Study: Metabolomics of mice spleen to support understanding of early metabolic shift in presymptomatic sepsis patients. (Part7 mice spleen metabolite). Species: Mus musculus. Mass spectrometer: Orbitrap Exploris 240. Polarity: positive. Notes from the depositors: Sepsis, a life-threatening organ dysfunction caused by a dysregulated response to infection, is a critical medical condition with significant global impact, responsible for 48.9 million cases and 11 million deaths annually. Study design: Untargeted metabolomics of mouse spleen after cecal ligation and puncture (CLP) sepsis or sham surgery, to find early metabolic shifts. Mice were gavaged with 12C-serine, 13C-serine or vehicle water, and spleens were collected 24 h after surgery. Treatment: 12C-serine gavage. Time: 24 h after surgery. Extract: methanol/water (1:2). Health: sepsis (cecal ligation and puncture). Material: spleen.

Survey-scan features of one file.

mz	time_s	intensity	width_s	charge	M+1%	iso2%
609.338	388	3.3e5	3	2	58	-
472.324	388	3.1e5	3	-	-	-
646.864	388	3.0e5	4	-	-	-
719.377	388	3.0e5	3	-	-	-
314.090	389	2.4e6	3	1	17	-
159.092	389	1.1e6	3	-	-	-
609.307	389	1.1e6	2	-	-	-
117.070	389	7.4e5	4	-	-	-
612.320	389	5.6e5	3	3	93	-
504.796	389	4.4e5	3	2	44	-
584.808	389	4.3e5	2	-	-	-
440.250	389	4.3e5	3	-	-	-
686.051	389	3.2e5	3	3	84	-
538.269	390	9.7e5	3	1	26	-
356.161	390	8.9e5	3	-	-	-
185.128	390	7.4e5	3	-	-	-
586.332	390	5.1e5	3	-	-	-
430.243	390	4.2e5	3	-	-	-
732.368	390	3.5e5	3	2	75	-
350.171	390	3.4e5	6	-	-	-
542.808	390	3.1e5	3	-	-	-
636.860	390	3.0e5	3	-	-	-
432.224	390	3.0e5	3	-	-	-
227.175	390	2.7e6	3	1	11	-
528.936	390	1.9e6	3	3	106	-
458.309	390	1.6e6	3	-	-	-
569.377	390	1.5e6	3	1	34	-
373.281	390	1.5e6	3	-	-	-
657.323	390	1.0e6	3	2	66	-
438.551	390	1.0e6	2	3	63	-
748.134	390	9.3e5	4	2	56	-
748.385	390	8.7e5	3	-	-	-
421.212	390	8.4e5	3	-	-	-
559.672	390	7.4e5	3	3	99	-
316.127	390	6.7e5	3	-	-	-
776.771	390	5.4e5	2	-	-	-
776.103	390	5.1e5	3	-	-	-
747.884	390	4.5e5	3	1	56	-
393.693	390	3.7e5	3	-	-	-
521.281	390	3.1e5	4	3	80	-
294.145	390	2.9e5	3	-	-	-
387.260	391	1.7e6	3	-	-	-
646.034	391	1.6e6	3	3	117	-
309.144	391	1.3e6	3	-	-	-
320.124	391	9.7e5	3	-	-	-
790.661	391	7.2e5	3	2	51	-
540.281	391	7.0e5	3	-	-	-
792.900	391	5.3e5	3	2	94	-
472.800	391	4.5e5	3	-	-	-
790.410	391	4.3e5	4	2	156	-
674.404	391	4.0e5	3	-	-	-
504.324	391	3.1e5	5	-	-	-
632.931	391	2.9e5	3	-	-	-
401.287	392	2.7e6	3	1	21	-
166.086	392	1.2e6	3	1	12	-
533.348	392	1.2e6	3	2	55	-
72.081	392	9.7e5	5	-	-	-
244.174	392	9.2e5	3	-	-	-
446.260	392	7.8e5	3	1	21	-
302.207	392	6.0e5	2	-	-	-
174.149	392	5.5e5	3	-	-	-
618.098	392	4.6e5	3	-	-	-
409.242	392	4.3e5	3	-	-	-
393.210	392	4.3e5	3	-	-	-
718.040	392	4.1e5	3	-	-	-
666.430	392	4.0e5	3	-	-	-
617.847	392	3.6e5	3	2	65	-
473.201	392	3.5e5	5	-	-	-
324.189	392	3.4e5	6	-	-	-
355.901	392	3.2e5	3	-	-	-
457.245	392	3.2e5	3	-	-	-
626.811	392	3.1e5	3	2	73	-
527.289	392	3.0e5	3	-	-	-
918.474	392	2.7e6	3	3	155	-
614.077	392	2.0e6	3	2	39	-
451.219	392	1.9e6	7	1	26	-
613.826	392	1.8e6	3	2	82	-
642.583	392	1.4e6	3	2	101	-
770.918	392	1.1e6	3	2	63	-
818.098	392	8.2e5	3	3	141	-
770.668	392	7.0e5	3	2	149	-
666.097	392	6.7e5	3	-	-	-
694.852	392	6.5e5	3	-	-	-
449.240	392	5.7e5	3	-	-	-
487.290	392	5.4e5	4	2	49	-
569.402	392	5.4e5	3	-	-	-
694.603	392	5.4e5	3	2	101	-
674.081	392	5.2e5	3	-	-	-
702.587	392	5.2e5	3	2	96	-
551.688	392	5.1e5	3	-	-	-
392.218	392	4.7e5	3	-	-	-
665.846	392	4.7e5	3	2	108	-
528.683	392	4.4e5	3	-	-	-
616.936	392	4.4e5	3	-	-	-
73.401	392	4.2e5	3	-	-	-
673.830	392	4.1e5	3	2	98	-
471.221	392	3.4e5	3	-	-	-
887.459	392	3.3e5	3	3	164	-
528.482	392	3.2e5	3	-	-	-
926.135	392	3.0e5	2	3	89	-
